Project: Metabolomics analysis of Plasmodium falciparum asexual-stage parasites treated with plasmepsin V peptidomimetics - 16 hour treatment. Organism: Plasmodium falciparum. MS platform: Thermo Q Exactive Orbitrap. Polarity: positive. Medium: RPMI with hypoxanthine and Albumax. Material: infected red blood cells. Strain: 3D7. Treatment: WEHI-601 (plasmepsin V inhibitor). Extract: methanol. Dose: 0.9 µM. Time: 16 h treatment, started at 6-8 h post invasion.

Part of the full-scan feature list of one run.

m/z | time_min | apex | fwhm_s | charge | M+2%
97.991 | 18.08 | 1.2e5 | 29 | - | -
400.243 | 18.08 | 5.1e4 | 30 | - | -
452.359 | 18.08 | 5.0e4 | 22 | - | -
497.336 | 18.08 | 4.6e4 | 28 | - | -
310.242 | 18.08 | 3.4e4 | 29 | - | -
113.334 | 18.08 | 3.3e4 | 72 | - | -
218.110 | 18.10 | 5.2e4 | 32 | - | -
340.314 | 18.11 | 5.6e4 | 7 | - | -
330.073 | 18.13 | 5.1e4 | 39 | - | -
168.989 | 18.18 | 1.2e5 | 15 | - | -
186.016 | 18.20 | 4.9e4 | 15 | - | -
162.076 | 18.20 | 4.2e4 | 15 | - | -
190.971 | 18.21 | 5.8e4 | 11 | - | -
340.179 | 18.21 | 3.6e4 | 8 | - | -
162.929 | 18.23 | 3.5e4 | 28 | - | -
227.199 | 18.25 | 5.4e4 | 46 | - | -
332.257 | 18.25 | 3.5e4 | 15 | - | -
351.250 | 18.26 | 4.2e4 | 24 | - | -
194.084 | 18.26 | 4.1e4 | 22 | - | -
188.115 | 18.30 | 1.0e5 | 13 | 2 | -
312.217 | 18.30 | 4.1e4 | 18 | - | -
268.104 | 18.31 | 8.6e4 | 279 | - | -
97.991 | 18.33 | 1.2e5 | 9 | - | -
375.224 | 18.33 | 4.0e4 | 12 | - | -
251.164 | 18.35 | 7.0e4 | 11 | - | -
227.138 | 18.35 | 4.4e4 | 4 | - | -
174.886 | 18.36 | 4.4e4 | 14 | - | -
236.180 | 18.36 | 3.2e4 | 10 | - | -
227.151 | 18.41 | 4.9e4 | 20 | - | -
212.079 | 18.45 | 3.3e4 | 13 | - | -
97.991 | 18.47 | 1.1e5 | 5 | - | -
453.409 | 18.48 | 6.8e4 | 38 | - | -
498.401 | 18.48 | 4.2e4 | 15 | - | -
145.097 | 18.48 | 3.8e4 | 8 | - | -
400.039 | 18.50 | 5.0e4 | 16 | - | -
340.326 | 18.50 | 5.0e4 | 8 | - | -
330.938 | 18.50 | 4.6e4 | 13 | - | -
310.008 | 18.52 | 2.3e5 | 13 | - | -
513.977 | 18.52 | 8.1e4 | 15 | - | -
285.742 | 18.52 | 6.5e4 | 7 | - | -
148.060 | 18.52 | 5.4e4 | 30 | - | -
340.293 | 18.52 | 5.3e4 | 11 | - | -
212.074 | 18.52 | 4.9e4 | 42 | - | -
292.982 | 18.52 | 4.2e4 | 14 | - | -
394.031 | 18.53 | 1.8e5 | 15 | 1 | 14
314.964 | 18.53 | 6.7e4 | 13 | - | -
212.116 | 18.53 | 4.5e4 | 38 | - | -
212.112 | 18.53 | 4.2e4 | 9 | - | -
733.125 | 18.53 | 3.3e4 | 11 | - | -
97.991 | 18.55 | 1.1e5 | 5 | - | -
230.247 | 18.55 | 3.2e4 | 6 | - | -
749.093 | 18.55 | 3.2e4 | 9 | - | -
435.049 | 18.55 | 3.2e4 | 13 | - | -
378.057 | 18.57 | 2.7e5 | 16 | 1 | 4
416.012 | 18.57 | 5.6e4 | 16 | - | -
711.142 | 18.57 | 5.5e4 | 6 | - | -
491.992 | 18.57 | 5.2e4 | 9 | - | -
606.083 | 18.57 | 4.8e4 | 12 | - | -
150.026 | 18.58 | 6.3e4 | 34 | - | -
340.339 | 18.58 | 5.3e4 | 11 | - | -
176.961 | 18.68 | 8.1e4 | 43 | - | -
236.985 | 18.68 | 4.7e4 | 13 | - | -
326.280 | 18.68 | 4.0e4 | 14 | - | -
142.938 | 18.70 | 6.8e4 | 23 | - | -
292.941 | 18.70 | 5.4e4 | 22 | - | -
137.983 | 18.70 | 4.4e4 | 27 | - | -
158.912 | 18.72 | 6.1e4 | 65 | - | -
177.948 | 18.72 | 4.3e4 | 13 | - | -
207.155 | 18.72 | 3.8e4 | 15 | - | -
195.959 | 18.72 | 3.4e4 | 21 | - | -
163.075 | 18.72 | 3.4e4 | 5 | - | -
123.055 | 18.72 | 3.2e4 | 17 | - | -
218.974 | 18.77 | 9.1e4 | 37 | - | -
260.001 | 18.77 | 4.2e4 | 5 | - | -
199.930 | 18.77 | 3.2e4 | 13 | - | -
340.192 | 18.78 | 1.0e5 | 5 | - | -
227.138 | 18.78 | 6.7e4 | 7 | - | -
212.134 | 18.78 | 4.2e4 | 5 | - | -
340.293 | 18.83 | 6.2e4 | 11 | - | -
453.394 | 18.83 | 4.1e4 | 7 | - | -
132.102 | 18.83 | 4.0e4 | 58 | - | -
327.008 | 18.85 | 4.6e4 | 39 | - | -
221.117 | 18.85 | 4.5e4 | 9 | - | -
151.032 | 18.85 | 3.9e4 | 5 | - | -
142.948 | 18.92 | 5.0e4 | 66 | - | -
340.178 | 18.93 | 4.8e4 | 13 | - | -
199.169 | 18.93 | 4.6e4 | 29 | - | -
212.129 | 18.93 | 3.4e4 | 4 | - | -
167.106 | 18.93 | 3.3e4 | 9 | - | -
97.991 | 18.95 | 1.5e5 | 22 | - | -
226.180 | 18.97 | 4.8e4 | 100 | - | -
212.074 | 18.97 | 3.9e4 | 10 | - | -
213.177 | 18.97 | 3.7e4 | 6 | - | -
177.054 | 18.97 | 3.4e4 | 8 | - | -
340.293 | 19.00 | 6.5e4 | 30 | - | -
424.102 | 19.05 | 1.2e5 | 14 | - | -
306.093 | 19.05 | 7.1e4 | 14 | - | -
497.336 | 19.07 | 3.4e4 | 49 | - | -
97.991 | 19.10 | 1.7e5 | 12 | - | -
167.053 | 19.14 | 3.7e4 | 9 | - | -
340.841 | 19.14 | 3.4e4 | 7 | - | -
343.306 | 19.15 | 1.0e5 | 117 | 1 | -
456.351 | 19.15 | 5.9e4 | 160 | - | -
351.249 | 19.15 | 5.1e4 | 7 | - | -
302.565 | 19.19 | 7.0e4 | 7 | - | -
453.394 | 19.19 | 4.5e4 | 14 | - | -
312.217 | 19.19 | 4.0e4 | 15 | - | -
130.966 | 19.19 | 3.8e4 | 26 | - | -
213.178 | 19.19 | 3.6e4 | 7 | - | -
294.206 | 19.19 | 3.4e4 | 16 | - | -
362.789 | 19.19 | 3.4e4 | 15 | - | -
277.730 | 19.19 | 3.3e4 | 6 | - | -
100.112 | 19.20 | 1.0e5 | 209 | - | -
330.073 | 19.20 | 4.7e4 | 60 | - | -
310.242 | 19.22 | 3.3e4 | 7 | - | -
340.178 | 19.24 | 6.7e4 | 7 | - | -
342.265 | 19.24 | 4.9e4 | 7 | - | -
453.220 | 19.24 | 3.4e4 | 7 | - | -
212.056 | 19.24 | 3.3e4 | 7 | - | -
306.075 | 19.27 | 3.8e4 | 9 | - | -
340.327 | 19.30 | 6.0e4 | 11 | - | -
453.448 | 19.30 | 3.4e4 | 8 | - | -
227.212 | 19.30 | 3.3e4 | 8 | - | -
340.203 | 19.32 | 6.3e4 | 16 | - | -
166.050 | 19.35 | 2.4e5 | 358 | - | -
472.377 | 19.35 | 6.9e4 | 136 | - | -
175.119 | 19.35 | 3.3e4 | 24 | - | -
285.241 | 19.37 | 1.5e5 | 242 | - | -
340.315 | 19.47 | 6.3e4 | 9 | - | -
227.151 | 19.47 | 5.3e4 | 85 | - | -
340.717 | 19.47 | 4.9e4 | 14 | - | -
212.074 | 19.49 | 4.3e4 | 114 | - | -
412.795 | 19.49 | 4.2e4 | 14 | - | -
453.409 | 19.51 | 6.8e4 | 53 | - | -
183.065 | 19.51 | 5.2e4 | 45 | - | -
340.190 | 19.51 | 4.9e4 | 11 | - | -
453.257 | 19.54 | 3.2e4 | 12 | - | -
304.248 | 19.57 | 3.6e4 | 9 | - | -
302.565 | 19.62 | 5.0e4 | 29 | - | -
453.429 | 19.64 | 3.3e4 | 7 | - | -
218.984 | 19.67 | 7.7e4 | 134 | - | -
234.077 | 19.71 | 8.4e4 | 106 | - | -
165.055 | 19.74 | 3.8e4 | 13 | - | -
413.790 | 19.81 | 7.3e4 | 31 | 2 | -
349.766 | 19.81 | 6.7e4 | 100 | - | -
123.040 | 19.81 | 4.3e4 | 8 | - | -
340.191 | 19.84 | 5.9e4 | 9 | 2 | -
106.086 | 19.86 | 3.9e4 | 15 | - | -
373.233 | 19.88 | 7.9e4 | 231 | - | -
340.302 | 19.94 | 9.5e4 | 234 | - | -
300.203 | 19.94 | 6.6e4 | 163 | - | -
227.130 | 19.94 | 3.4e4 | 5 | - | -
340.327 | 19.96 | 6.8e4 | 3 | - | -
340.293 | 19.96 | 6.2e4 | 55 | - | -
453.409 | 19.96 | 6.2e4 | 6 | - | -
351.249 | 19.96 | 6.1e4 | 26 | - | -
250.188 | 19.96 | 5.0e4 | 18 | - | -
340.094 | 19.96 | 3.3e4 | 39 | - | -
212.116 | 19.96 | 3.3e4 | 25 | - | -
176.923 | 20.01 | 3.8e4 | 33 | - | -
299.712 | 20.03 | 3.6e4 | 28 | - | -
169.086 | 20.04 | 3.6e4 | 4 | - | -
227.199 | 20.09 | 5.1e4 | 31 | - | -
252.144 | 20.11 | 1.2e5 | 341 | - | -
205.154 | 20.11 | 8.3e4 | 23 | - | -
462.349 | 20.13 | 5.1e4 | 24 | - | -
362.985 | 20.13 | 4.1e4 | 44 | - | -
453.409 | 20.14 | 5.5e4 | 6 | - | -
285.742 | 20.20 | 5.0e4 | 48 | - | -
340.314 | 20.21 | 5.5e4 | 19 | - | -
227.138 | 20.21 | 3.7e4 | 6 | - | -
178.903 | 20.26 | 4.2e4 | 66 | - | -
96.957 | 20.28 | 5.6e4 | 159 | - | -
195.968 | 20.28 | 5.1e4 | 127 | - | -
453.409 | 20.31 | 5.7e4 | 20 | - | -
599.400 | 20.31 | 5.4e4 | 75 | - | -
239.127 | 20.35 | 5.3e4 | 104 | - | -
299.712 | 20.35 | 4.0e4 | 18 | - | -
302.898 | 20.35 | 3.9e4 | 20 | - | -
341.002 | 20.36 | 6.6e4 | 78 | - | -
214.647 | 20.38 | 7.7e4 | 12 | 2 | -
177.957 | 20.40 | 5.8e4 | 154 | - | -
146.165 | 20.40 | 5.1e4 | 120 | - | -
302.565 | 20.41 | 6.7e4 | 31 | - | -
340.203 | 20.43 | 4.9e4 | 21 | - | -
217.950 | 20.43 | 4.8e4 | 104 | - | -
235.118 | 20.46 | 8.9e4 | 413 | - | -
128.070 | 20.46 | 4.2e4 | 59 | - | -
162.929 | 20.50 | 7.3e4 | 148 | - | -
370.252 | 20.51 | 1.1e5 | 16 | - | -
160.181 | 20.51 | 5.2e4 | 18 | - | -
185.128 | 20.56 | 2.9e5 | 15 | 2 | -
340.225 | 20.56 | 9.5e4 | 40 | - | -
308.568 | 20.56 | 3.4e4 | 12 | - | -
179.630 | 20.60 | 2.0e5 | 15 | 2 | -
340.178 | 20.62 | 3.2e4 | 4 | - | -
359.254 | 20.70 | 5.3e4 | 16 | - | -
340.293 | 20.70 | 4.1e4 | 14 | - | -
322.076 | 20.72 | 4.1e4 | 9 | - | -
340.190 | 20.73 | 5.5e4 | 9 | 2 | -
453.237 | 20.73 | 3.6e4 | 5 | - | -
340.315 | 20.75 | 4.8e4 | 8 | 2 | -
285.742 | 20.80 | 5.3e4 | 27 | - | -
263.910 | 20.82 | 3.3e4 | 69 | - | -
304.937 | 20.83 | 3.9e4 | 75 | - | -
227.199 | 20.85 | 3.3e4 | 66 | - | -
236.180 | 20.88 | 3.5e4 | 4 | - | -
212.087 | 20.90 | 4.8e4 | 9 | - | -
340.315 | 20.99 | 3.5e4 | 10 | - | -
340.717 | 21.00 | 3.5e4 | 19 | - | -
265.111 | 21.05 | 2.1e5 | 40 | - | -
137.984 | 21.07 | 4.3e4 | 60 | - | -
175.144 | 21.12 | 6.6e4 | 14 | - | -
340.293 | 21.14 | 4.4e4 | 38 | - | -
340.190 | 21.19 | 6.7e4 | 7 | - | -
281.920 | 21.19 | 4.8e4 | 79 | - | -
340.315 | 21.19 | 4.1e4 | 17 | - | -
227.138 | 21.19 | 3.4e4 | 3 | - | -
453.409 | 21.24 | 4.1e4 | 20 | - | -
298.187 | 21.28 | 5.1e4 | 15 | - | -
203.150 | 21.28 | 4.6e4 | 17 | - | -
104.107 | 21.33 | 6.8e4 | 12 | - | -
139.018 | 21.34 | 1.5e5 | 468 | 1 | -
453.277 | 21.36 | 4.0e4 | 50 | - | -
171.959 | 21.39 | 4.4e4 | 54 | - | -
362.788 | 21.48 | 3.6e4 | 60 | - | -
453.410 | 21.48 | 3.4e4 | 25 | - | -
123.594 | 21.53 | 9.4e4 | 12 | - | -
97.991 | 21.55 | 2.4e5 | 491 | - | -
229.155 | 21.60 | 3.9e4 | 12 | - | -
344.954 | 21.81 | 3.8e4 | 71 | - | -
337.899 | 21.93 | 8.4e4 | 12 | - | -
354.925 | 21.93 | 3.8e4 | 10 | - | -
247.166 | 21.96 | 4.2e4 | 123 | - | -
211.036 | 22.00 | 4.1e4 | 16 | - | -
155.079 | 22.03 | 7.2e4 | 15 | - | -
230.081 | 22.03 | 5.5e4 | 14 | - | -
212.071 | 22.05 | 8.1e4 | 14 | - | -
177.087 | 22.05 | 3.7e4 | 12 | - | -
189.055 | 22.06 | 3.3e4 | 15 | - | -
257.932 | 22.08 | 3.0e5 | 12 | - | -
274.959 | 22.10 | 6.3e4 | 11 | - | -
262.888 | 22.10 | 4.5e4 | 12 | - | -
319.879 | 22.10 | 3.2e4 | 13 | - | -
100.112 | 22.27 | 5.2e4 | 100 | - | -
266.966 | 22.34 | 6.7e4 | 152 | - | -
272.233 | 22.37 | 4.5e4 | 133 | - | -
283.037 | 22.60 | 3.6e4 | 14 | - | -
203.070 | 22.61 | 3.3e4 | 19 | - | -
169.095 | 22.63 | 8.3e4 | 15 | - | -
226.086 | 22.65 | 8.1e4 | 15 | 1 | -
244.097 | 22.65 | 4.2e4 | 18 | - | -
130.086 | 22.67 | 2.1e5 | 14 | - | -
225.052 | 22.67 | 3.8e4 | 16 | - | -
498.401 | 22.79 | 6.6e4 | 118 | 1 | -
227.677 | 23.76 | 4.3e4 | 4 | - | -
100.112 | 23.90 | 3.7e4 | 59 | - | -
175.095 | 23.97 | 4.4e4 | 3 | - | -
175.148 | 23.97 | 3.7e4 | 5 | - | -
175.103 | 24.01 | 5.3e4 | 22 | - | -
175.144 | 24.02 | 5.0e4 | 4 | - | -
175.089 | 24.02 | 4.2e4 | 5 | - | -
175.106 | 24.02 | 3.5e4 | 23 | - | -
175.135 | 24.04 | 5.1e4 | 25 | - | -
176.116 | 24.07 | 7.6e4 | 26 | - | -
254.092 | 24.13 | 4.6e4 | 25 | - | -
175.131 | 24.14 | 3.7e4 | 23 | - | -
344.955 | 24.50 | 3.6e4 | 263 | - | -
159.117 | 25.79 | 3.3e4 | 261 | - | -
204.901 | 26.53 | 7.0e4 | 160 | - | -
116.002 | 26.55 | 3.6e4 | 377 | - | -
130.933 | 26.62 | 8.9e4 | 239 | - | -
321.939 | 26.81 | 6.8e4 | 205 | - | -
303.928 | 26.84 | 4.4e4 | 180 | - | -
277.949 | 26.91 | 4.7e4 | 171 | - | -
259.939 | 26.93 | 3.8e4 | 191 | - | -
177.091 | 27.12 | 6.5e4 | 277 | 1 | -
236.897 | 27.22 | 7.0e4 | 16 | - | -
96.957 | 27.22 | 4.6e4 | 29 | - | -
137.984 | 27.22 | 3.7e4 | 29 | - | -
320.879 | 27.25 | 3.6e4 | 12 | - | -
302.868 | 27.27 | 7.5e4 | 11 | - | -
96.957 | 27.27 | 5.1e4 | 13 | - | -
386.851 | 27.27 | 3.5e4 | 10 | - | -
202.921 | 27.29 | 2.1e5 | 16 | - | -
162.929 | 27.29 | 1.7e5 | 20 | - | -
368.840 | 27.29 | 4.4e4 | 14 | - | -
434.812 | 27.32 | 5.2e4 | 13 | - | -
268.893 | 27.36 | 2.2e5 | 14 | - | -
308.885 | 27.36 | 1.4e5 | 12 | - | -
374.857 | 27.36 | 1.0e5 | 11 | - | -
352.875 | 27.36 | 6.0e4 | 11 | - | -
474.804 | 27.36 | 5.7e4 | 12 | - | -
546.793 | 27.36 | 5.1e4 | 8 | - | -
480.819 | 27.36 | 3.9e4 | 9 | - | -
540.776 | 27.36 | 3.5e4 | 9 | - | -
414.849 | 27.37 | 5.8e4 | 9 | - | -
334.864 | 27.37 | 5.0e4 | 12 | - | -
440.828 | 27.37 | 4.8e4 | 12 | - | -
380.874 | 27.37 | 3.9e4 | 10 | - | -
418.846 | 27.37 | 3.2e4 | 10 | - | -
312.216 | 27.43 | 8.7e4 | 17 | 1 | -
317.172 | 27.43 | 5.4e4 | 11 | 1 | -
183.065 | 27.44 | 1.3e5 | 13 | - | -
203.106 | 27.44 | 6.3e4 | 11 | - | -
239.127 | 27.46 | 1.4e5 | 20 | 1 | -
548.865 | 27.46 | 3.4e4 | 9 | - | -
277.179 | 27.48 | 7.1e4 | 14 | 1 | -
526.372 | 27.49 | 1.8e5 | 9 | - | -
221.117 | 27.49 | 7.9e4 | 11 | - | -
382.779 | 27.49 | 4.5e4 | 5 | - | -
116.070 | 27.49 | 3.7e4 | 6 | - | -
159.157 | 27.49 | 3.7e4 | 8 | - | -
413.288 | 27.51 | 1.3e5 | 9 | 2 | -
251.164 | 27.51 | 1.2e5 | 51 | - | -
165.054 | 27.51 | 9.9e4 | 13 | - | -
351.584 | 27.51 | 8.8e4 | 9 | - | -
215.164 | 27.51 | 5.6e4 | 13 | - | -
224.100 | 27.51 | 5.2e4 | 8 | - | -
328.011 | 27.51 | 5.1e4 | 10 | - | -
213.148 | 27.51 | 4.8e4 | 11 | - | -
152.128 | 27.51 | 4.0e4 | 8 | - | -
324.216 | 27.53 | 2.0e5 | 10 | - | -
294.206 | 27.53 | 1.9e5 | 16 | - | -
412.796 | 27.53 | 1.2e5 | 5 | - | -
227.219 | 27.53 | 9.0e4 | 6 | - | -
724.567 | 27.53 | 7.9e4 | 8 | - | -
257.152 | 27.53 | 7.5e4 | 8 | - | -
273.236 | 27.53 | 6.0e4 | 12 | - | -
262.237 | 27.53 | 5.8e4 | 8 | - | -
284.961 | 27.53 | 5.8e4 | 14 | - | -
503.296 | 27.53 | 5.7e4 | 7 | - | -
286.310 | 27.53 | 4.8e4 | 6 | - | -
234.206 | 27.53 | 4.7e4 | 3 | - | -
343.154 | 27.54 | 8.0e4 | 8 | - | -
312.252 | 27.54 | 7.6e4 | 6 | - | -
286.958 | 27.54 | 6.2e4 | 12 | - | -
527.374 | 27.54 | 4.1e4 | 5 | - | -
428.890 | 27.56 | 1.2e5 | 16 | - | -
302.565 | 27.56 | 7.6e4 | 9 | - | -
145.097 | 27.56 | 7.5e4 | 11 | - | -
230.174 | 27.56 | 7.4e4 | 15 | - | -
272.258 | 27.56 | 7.3e4 | 18 | - | -
363.289 | 27.56 | 7.3e4 | 5 | - | -
227.145 | 27.56 | 6.7e4 | 12 | - | -
213.186 | 27.56 | 4.1e4 | 9 | - | -
171.138 | 27.56 | 3.8e4 | 11 | - | -
267.194 | 27.56 | 3.8e4 | 6 | - | -
132.102 | 27.56 | 3.8e4 | 15 | - | -
332.279 | 27.56 | 3.7e4 | 6 | - | -
227.266 | 27.56 | 3.7e4 | 7 | - | -
186.912 | 27.56 | 3.3e4 | 6 | - | -
251.186 | 27.56 | 3.3e4 | 7 | - | -
161.096 | 27.57 | 1.9e5 | 68 | - | -
153.127 | 27.57 | 1.0e5 | 9 | - | -
308.568 | 27.57 | 8.5e4 | 6 | - | -
265.179 | 27.57 | 4.6e4 | 6 | - | -
371.263 | 27.57 | 4.3e4 | 11 | - | -
144.982 | 27.57 | 4.2e4 | 8 | - | -
175.119 | 27.57 | 3.6e4 | 5 | - | -
194.084 | 27.57 | 3.5e4 | 11 | - | -
239.200 | 27.57 | 3.3e4 | 8 | - | -
218.183 | 27.57 | 3.2e4 | 11 | - | -
163.075 | 27.59 | 1.5e5 | 9 | - | -
209.190 | 27.59 | 1.4e5 | 22 | - | -
214.100 | 27.59 | 6.2e4 | 11 | - | -
135.101 | 27.59 | 4.2e4 | 11 | - | -
131.118 | 27.59 | 3.9e4 | 12 | - | -
198.185 | 27.59 | 3.8e4 | 8 | - | -
274.910 | 27.60 | 1.9e5 | 13 | - | -
432.885 | 27.60 | 1.4e5 | 9 | - | -
253.191 | 27.60 | 1.1e5 | 10 | - | -
185.153 | 27.60 | 7.4e4 | 9 | - | -
151.111 | 27.60 | 4.1e4 | 10 | - | -
246.170 | 27.60 | 3.8e4 | 11 | - | -
235.118 | 27.60 | 3.5e4 | 9 | - | -
268.190 | 27.62 | 2.0e5 | 479 | - | -
548.865 | 27.62 | 1.0e5 | 6 | - | -
716.829 | 27.62 | 9.1e4 | 7 | - | -
224.128 | 27.62 | 8.2e4 | 5 | - | -
210.148 | 27.62 | 5.2e4 | 13 | - | -
340.880 | 27.64 | 1.6e5 | 10 | - | -
171.112 | 27.64 | 1.6e5 | 29 | - | -
235.169 | 27.64 | 8.5e4 | 16 | - | -
259.190 | 27.64 | 7.0e4 | 8 | - | -
167.034 | 27.65 | 2.1e5 | 4 | - | -
380.874 | 27.65 | 1.1e5 | 5 | - | -
610.863 | 27.65 | 9.1e4 | 6 | - | -
250.118 | 27.65 | 8.5e4 | 7 | - | -
209.153 | 27.67 | 2.9e5 | 11 | - | -
446.845 | 27.67 | 1.3e5 | 9 | - | -
151.096 | 27.67 | 5.5e4 | 15 | - | -
128.070 | 27.67 | 3.4e4 | 10 | - | -
178.123 | 27.68 | 1.1e5 | 15 | - | -
159.112 | 27.68 | 1.0e5 | 8 | - | -
240.159 | 27.68 | 5.7e4 | 13 | - | -
179.106 | 27.70 | 1.9e5 | 234 | - | -
242.175 | 27.70 | 1.5e5 | 16 | - | -
284.222 | 27.70 | 6.7e4 | 92 | - | -
211.169 | 27.70 | 6.3e4 | 16 | - | -
